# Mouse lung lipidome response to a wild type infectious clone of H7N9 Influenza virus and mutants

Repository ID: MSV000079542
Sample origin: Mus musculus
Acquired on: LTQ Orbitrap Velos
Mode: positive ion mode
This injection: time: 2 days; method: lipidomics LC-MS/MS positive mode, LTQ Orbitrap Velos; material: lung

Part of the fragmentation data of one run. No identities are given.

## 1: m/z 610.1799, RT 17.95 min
strong (>30%): 285.0081 355.0680
medium (5-30%): 100.1117 149.0441 184.0722 221.0830 239.0933 266.9969 281.0498 299.0602 344.9744 400.9826 415.0353 418.9941

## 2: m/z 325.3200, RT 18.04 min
strong (>30%): 307.1978
medium (5-30%): 123.1481 265.1898 279.1869 280.2597 289.3607 293.2741 308.2968
weak (<5%): 137.1156 251.1919 267.2228 271.1925 290.2497 295.1692

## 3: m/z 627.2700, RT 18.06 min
strong (>30%): 341.2976 465.2161
medium (5-30%): 195.0612 409.1936 545.2866 564.6898 567.3989 569.2899 581.4456 592.3940 608.6173 609.6077
weak (<5%): 446.3060 583.5531

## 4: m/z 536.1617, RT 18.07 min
strong (>30%): 149.0439 281.0494 299.0599 344.9742
medium (5-30%): 167.0544 173.0797 184.0720 221.0830 225.0411 326.9639 341.0155 359.0264 415.0341 417.8547

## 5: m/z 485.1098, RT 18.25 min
strong (>30%): 485.1071
medium (5-30%): 421.4496 422.3318 439.3954 440.4102 466.7376 467.4581 468.4540
weak (<5%): 204.1349 411.2450 424.3142 425.4237 427.3535 449.4726

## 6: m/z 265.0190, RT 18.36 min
strong (>30%): 247.1384
medium (5-30%): 149.1868 183.1842 205.1943 207.1227 209.1509 223.2320 224.1233 229.2111 246.2676 248.1194
weak (<5%): 130.0256 191.1042 219.2246

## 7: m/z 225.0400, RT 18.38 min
strong (>30%): 183.0968 207.1488
medium (5-30%): 123.0930 125.1332 151.1902 161.1823 165.2067 179.2027 189.2431 197.1559 207.9230 208.9972
weak (<5%): 105.0323 181.0753

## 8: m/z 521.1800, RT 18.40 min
strong (>30%): 502.3789 503.3183
medium (5-30%): 184.0714 422.1667 460.3470 461.3311 463.2763 475.4201 476.3801 477.3023 478.2383 479.2284 485.3595 504.4008

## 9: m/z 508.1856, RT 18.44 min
strong (>30%): 371.1279 445.1502 463.0524
medium (5-30%): 148.9718 166.9890 223.0556 297.0806 367.4137 421.3028 490.4352
weak (<5%): 461.7098 489.4373

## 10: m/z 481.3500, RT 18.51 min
strong (>30%): 104.1064 181.0248 184.0721 240.0980 481.3450
medium (5-30%): 105.1097 124.9991 182.0280 185.0758 241.1016
weak (<5%): 195.0409

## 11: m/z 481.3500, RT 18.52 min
strong (>30%): 463.3367
medium (5-30%): 104.0955 181.0086 240.1331 273.0681 274.0546 275.0815 340.2751 418.3260 421.2175 425.1382 436.2964
weak (<5%): 184.0461 377.1539

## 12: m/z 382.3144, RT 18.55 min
strong (>30%): 103.0145 175.0103 337.2272 364.2413
medium (5-30%): 153.1036 319.0098 322.1289 346.2876 365.3235
weak (<5%): 196.1345 294.2719 301.1821 308.1657 347.3331

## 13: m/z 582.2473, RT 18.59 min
strong (>30%): 377.0895 433.1515
medium (5-30%): 244.9960 321.0270

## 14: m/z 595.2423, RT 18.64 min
strong (>30%): 184.0653 535.0380 537.3729 576.6747 577.4830
medium (5-30%): 454.4369 455.4879 488.1227 491.3678 496.2626 532.5547 536.4680 559.1425 586.0495

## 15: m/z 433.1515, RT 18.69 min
strong (>30%): 377.0860
medium (5-30%): 245.0834 320.9380 322.9487 415.4056
weak (<5%): 275.1522 289.1472 378.0094 397.1927 414.3818 416.2990 424.9371

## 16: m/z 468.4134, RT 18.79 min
strong (>30%): 436.4092 450.3313
medium (5-30%): 155.0252 172.2220 322.3537 327.2782 336.3712 405.3921 423.3512 424.3527 425.2583 437.4218 451.3851
weak (<5%): 452.4051

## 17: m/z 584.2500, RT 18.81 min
strong (>30%): 377.0891 433.1513
medium (5-30%): 133.0850 187.1431 244.9959 255.1795 321.0273 434.1542 435.1573
weak (<5%): 116.0699 322.3075 378.0929 379.0949

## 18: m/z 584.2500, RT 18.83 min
strong (>30%): 433.1354
medium (5-30%): 434.1536 435.1437 539.1874 567.4933
weak (<5%): 566.3832

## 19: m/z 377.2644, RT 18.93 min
strong (>30%): 147.0196 321.0269
medium (5-30%): 117.0094 165.0301 175.0144 241.0609 377.2647
weak (<5%): 239.0457 319.1949

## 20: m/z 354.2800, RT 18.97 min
strong (>30%): 103.0830 175.0789 337.2673
medium (5-30%): 266.9983 336.3594
weak (<5%): 309.2847

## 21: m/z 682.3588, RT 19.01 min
strong (>30%): 581.2392 637.3015
medium (5-30%): 525.1764
weak (<5%): 393.0843

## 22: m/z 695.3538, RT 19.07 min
strong (>30%): 184.0407 510.5117 597.6048 662.5944 663.5318 676.8265 677.5389 678.6012
medium (5-30%): 578.3839 580.4906 596.5511 610.3810 621.5743 632.5490

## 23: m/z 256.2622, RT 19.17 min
strong (>30%): 109.1324 220.2521 238.2462 239.1861
medium (5-30%): 71.0754 95.1116 123.1408 151.1940 165.1767 180.1424 196.0070 198.0885 213.1288 221.2067

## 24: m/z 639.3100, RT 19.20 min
strong (>30%): 527.1827 583.2451
medium (5-30%): 184.0722 394.0873 395.0891 526.1802 582.2422 639.3070
weak (<5%): 337.0213 338.0252 393.0849 470.1168 471.1204 525.1745

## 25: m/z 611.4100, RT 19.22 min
strong (>30%): 149.0440 221.0830 285.0079 286.0085 355.0677 356.0685
medium (5-30%): 222.0831 239.0938 240.0926 281.0496 282.0500 299.0593 300.0612 401.9817

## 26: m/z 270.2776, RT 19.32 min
strong (>30%): 158.1023 252.1842 253.1570
medium (5-30%): 224.1997 234.1667 235.1949
weak (<5%): 109.1286 207.0916 225.1478

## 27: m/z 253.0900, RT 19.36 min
strong (>30%): 195.0383 210.9653 235.1677
medium (5-30%): 111.1291 123.0751 141.1230 168.9306 175.0732 177.1655 193.0043 197.0926 207.1403 217.2092 235.9474

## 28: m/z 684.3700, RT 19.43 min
strong (>30%): 639.3758
medium (5-30%): 429.1085 638.4084 640.0257
weak (<5%): 355.0521

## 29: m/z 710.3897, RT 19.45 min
strong (>30%): 525.4669 637.5219
medium (5-30%): 492.2214 529.6990 569.3278 611.6019 623.5786 647.5327 650.5221 652.2379 675.6335 691.9802 692.6348 693.5393

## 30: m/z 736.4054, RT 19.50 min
strong (>30%): 183.9786 551.6288 637.4751 718.5171
medium (5-30%): 185.0151 186.0649 595.6720 638.5698 649.5060 676.3459 679.5173 717.7584 719.3088
weak (<5%): 592.5229

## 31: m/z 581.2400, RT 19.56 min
strong (>30%): 525.1779 581.2404
medium (5-30%): 337.0228 393.0852 469.1159 526.1821
weak (<5%): 147.1163 239.0459 394.0886

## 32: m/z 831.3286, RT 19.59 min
strong (>30%): 116.9674 184.0721 195.0346
medium (5-30%): 469.1073
weak (<5%): 184.2087 272.7324 409.0059 607.8981 624.9341 659.2662 659.6825 746.7930 778.9209 815.1321

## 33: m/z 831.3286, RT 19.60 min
strong (>30%): 194.9370
medium (5-30%): 645.6401 646.6378 732.5312 812.5608 813.6223
weak (<5%): 743.4426 771.4746

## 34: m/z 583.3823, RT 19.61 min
strong (>30%): 219.1730 527.1829
medium (5-30%): 337.0220 338.0254 339.0265 394.0877 395.0896 471.1203 526.1806
weak (<5%): 163.1105 393.0836 470.1191

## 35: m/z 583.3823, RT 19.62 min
strong (>30%): 219.1409 527.2267
medium (5-30%): 219.7545 526.2712
weak (<5%): 527.9774

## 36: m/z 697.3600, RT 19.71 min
strong (>30%): 637.3221
medium (5-30%): 599.5577 638.4672 679.4481
weak (<5%): 512.4873 573.6392 652.3068

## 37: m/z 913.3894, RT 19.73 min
strong (>30%): 728.6807 786.8358 825.5574 826.6224 828.6138 877.3706 894.8776 895.6897
medium (5-30%): 659.3593 675.5588 727.6436 849.8628 852.7281 853.5850

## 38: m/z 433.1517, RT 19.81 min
strong (>30%): 321.0094 335.2027 377.1340
medium (5-30%): 215.1561 271.2190 279.1499 322.9407 415.4032
weak (<5%): 223.0565 244.9991 289.1271 318.9362

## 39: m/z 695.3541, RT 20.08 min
strong (>30%): 621.4235 676.5428 677.8129
medium (5-30%): 328.7627 507.3195 551.7386 554.5513 597.5757 622.4681 650.3993 665.1069 678.6057 685.5596 686.3596

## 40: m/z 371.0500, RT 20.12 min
strong (>30%): 259.1179 328.9537 355.0114
medium (5-30%): 128.9758 147.0382 194.9592 241.1757 294.9146 310.7930 325.2618 326.3149 352.3873 353.1162
weak (<5%): 312.7666

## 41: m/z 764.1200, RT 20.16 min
strong (>30%): 184.0490 578.4509 579.4976 745.6271 746.5216
medium (5-30%): 623.5435 665.6971 666.6479 683.6213 701.4070 704.5455 705.7035 706.5583 718.1532

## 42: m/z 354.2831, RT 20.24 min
strong (>30%): 103.0279 175.0323 337.2332
medium (5-30%): 309.1386 336.2379
weak (<5%): 266.9682 319.2587

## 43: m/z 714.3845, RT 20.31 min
strong (>30%): 369.1806 557.2029 613.2653 669.3276
medium (5-30%): 313.1181
weak (<5%): 181.0249 283.1077

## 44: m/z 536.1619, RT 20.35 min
strong (>30%): 149.0441 281.0497 299.0603 415.0348
medium (5-30%): 104.1065 167.0545 184.0723 221.0833 223.0624 341.0164 344.9749 359.0271 417.8549 476.8687

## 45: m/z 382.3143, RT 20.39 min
strong (>30%): 103.0708 175.0835 337.3279 364.3181
medium (5-30%): 272.2966 290.2705 322.2869 347.2171 365.3009
weak (<5%): 266.2661 319.3979 327.2068

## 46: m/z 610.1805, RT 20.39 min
strong (>30%): 285.0080 355.0677
medium (5-30%): 149.0439 184.0721 221.0829 239.0933 281.0495 299.0601 400.9825 415.0348 418.9918
weak (<5%): 185.0759 266.9973 344.9741

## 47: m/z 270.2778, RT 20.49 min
strong (>30%): 158.1062 252.1509 253.2421
medium (5-30%): 210.2023 225.0789 234.1685 235.1877 242.2757
weak (<5%): 134.9932 150.1355 197.0881 209.2251 212.1773 226.1279

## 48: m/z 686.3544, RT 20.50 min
strong (>30%): 184.0721
medium (5-30%): 149.0438 221.0819 225.0412 341.0140 342.0151 343.0130 355.0682 357.0663 359.0266 360.0269 361.0237 431.0842 487.2801

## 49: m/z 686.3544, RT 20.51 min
strong (>30%): 429.0731 430.2208 431.1011 546.3692 669.3693
medium (5-30%): 184.0446 341.1282 343.0450 355.0800 356.1335 357.1601 545.4344 605.7360 668.4078

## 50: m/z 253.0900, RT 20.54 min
strong (>30%): 195.0499 211.0678 235.1268
medium (5-30%): 168.9949 193.0165 197.0692 207.2074 217.1825 235.9983
weak (<5%): 109.0358 125.0727 127.1444 179.1516 225.2642

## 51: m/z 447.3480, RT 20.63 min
strong (>30%): 141.0188 289.0571 307.1443 431.1741
medium (5-30%): 85.0938 99.1337 148.9333 335.2409 384.1732 387.3441 391.0124 402.3347 429.2432 430.2078

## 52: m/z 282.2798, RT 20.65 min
strong (>30%): 247.2080 265.2533
medium (5-30%): 264.2246
weak (<5%): 163.1483 212.2504 237.2590

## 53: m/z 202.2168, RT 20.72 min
strong (>30%): 142.0918 184.1417 185.0675
medium (5-30%): 114.0420 157.1551 160.0379 160.9501 161.9727 174.0695
weak (<5%): 87.0100 143.0286 156.0809

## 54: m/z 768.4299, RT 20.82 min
strong (>30%): 100.1116 369.1807 613.2653
medium (5-30%): 181.0245 184.0721 283.1073 313.1180 557.2036 669.3304
weak (<5%): 189.0286 245.0923

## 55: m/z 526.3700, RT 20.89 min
strong (>30%): 104.1065 184.0723 185.0760
medium (5-30%): 105.1098 186.0766 508.3631 526.3747
weak (<5%): 283.2621 470.1183

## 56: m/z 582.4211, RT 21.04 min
strong (>30%): 524.4116 526.2405
medium (5-30%): 283.2605 441.3355 501.4218 519.4099 523.4586 525.3986 527.2301 537.4832 564.3625 565.4809
weak (<5%): 284.0247 491.5034

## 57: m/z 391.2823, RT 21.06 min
strong (>30%): 148.9613 279.1204
medium (5-30%): 113.0432 166.9750 261.1362 373.4290
weak (<5%): 195.1491 250.9993

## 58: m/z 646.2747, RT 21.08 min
strong (>30%): 225.9576 389.2600 506.4096 628.3487
medium (5-30%): 305.9392 390.3196 505.5896 507.3512 544.3148 586.3257 587.4280 602.5471 629.4402 637.5651

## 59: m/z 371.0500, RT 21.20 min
strong (>30%): 259.1353 328.9727
medium (5-30%): 129.0682 146.9536 194.9483 241.1620 294.9501 311.0472 325.2617 352.3232 353.1685 355.1540
weak (<5%): 268.2622 354.3029

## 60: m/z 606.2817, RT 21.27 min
strong (>30%): 322.0326 588.3496
medium (5-30%): 265.3294 364.2660 516.2847 546.3931 548.4501 589.1483
weak (<5%): 249.9749 267.3164 268.0751 465.5517 532.5142 545.4331
